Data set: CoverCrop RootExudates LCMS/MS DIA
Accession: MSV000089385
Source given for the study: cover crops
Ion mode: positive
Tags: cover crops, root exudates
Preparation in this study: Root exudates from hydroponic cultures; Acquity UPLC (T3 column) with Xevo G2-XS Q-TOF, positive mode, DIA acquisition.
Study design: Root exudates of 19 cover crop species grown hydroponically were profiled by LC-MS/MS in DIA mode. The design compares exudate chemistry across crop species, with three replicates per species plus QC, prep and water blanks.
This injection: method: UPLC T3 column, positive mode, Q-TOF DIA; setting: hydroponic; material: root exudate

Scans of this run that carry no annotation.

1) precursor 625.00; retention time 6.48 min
149.024	156
207.066	135
265.106	50
329.136	57
357.188	151
367.114	65
428.326	45
508.283	50
530.267	68
569.126	189
570.130	52
571.178	999
572.182	288
573.184	64

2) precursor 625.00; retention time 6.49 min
149.024	204
207.066	177
229.048	62
265.108	52
329.136	110
341.066	44
357.189	241
367.115	90
530.268	45
569.127	276
570.130	71
571.179	999
572.182	281
573.186	62

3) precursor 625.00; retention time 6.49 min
149.024	385
193.050	105
207.066	298
229.048	96
329.136	253
341.065	126
357.189	407
357.289	84
367.115	131
439.099	136
569.126	406
570.130	106
571.178	999
572.182	287

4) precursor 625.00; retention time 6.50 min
149.024	919
193.050	328
207.066	604
229.048	186
297.040	188
329.137	666
341.066	452
357.189	647
357.289	192
367.116	178
439.100	532
569.127	572
571.179	999
572.182	272

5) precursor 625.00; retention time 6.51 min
121.029	216
149.024	999
189.055	171
193.050	420
207.066	551
297.040	212
329.136	695
341.066	620
357.188	410
357.289	183
399.107	201
439.100	745
569.127	289
571.179	414

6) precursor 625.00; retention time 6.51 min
121.029	205
149.024	999
189.055	164
193.050	430
207.066	498
265.108	165
297.040	206
329.136	685
341.066	671
357.189	198
399.108	219
439.100	791
440.103	170
571.178	228

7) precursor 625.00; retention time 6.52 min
121.029	206
149.023	999
193.050	416
207.066	506
265.107	185
297.039	194
329.136	757
341.066	632
399.108	205
439.099	779
440.103	161
541.168	182
571.178	331
622.391	189

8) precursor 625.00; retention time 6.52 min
121.029	188
149.024	999
193.050	358
207.066	557
265.108	233
313.105	226
329.136	892
341.066	513
399.108	163
439.100	607
541.168	308
571.179	745
572.182	192
622.392	243

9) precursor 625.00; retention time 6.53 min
149.024	697
193.050	173
207.065	453
229.047	166
265.108	208
313.105	201
329.136	617
341.065	237
439.100	273
453.116	166
541.168	307
571.178	999
572.181	280
622.391	152

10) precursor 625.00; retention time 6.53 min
149.024	468
207.065	378
229.048	186
265.107	150
313.106	133
329.136	275
367.116	84
421.184	93
439.099	86
453.116	213
513.137	90
541.168	224
571.179	999
572.182	279

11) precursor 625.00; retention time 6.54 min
149.023	459
207.066	407
229.048	226
265.107	140
313.105	86
329.136	139
367.116	114
421.184	84
453.116	288
461.142	93
513.136	90
541.168	192
571.178	999
572.182	271

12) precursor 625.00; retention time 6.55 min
149.024	599
207.066	531
229.047	322
265.107	172
367.116	150
421.184	86
453.116	407
454.119	89
455.168	89
461.142	150
513.136	86
541.168	182
571.178	999
572.182	273
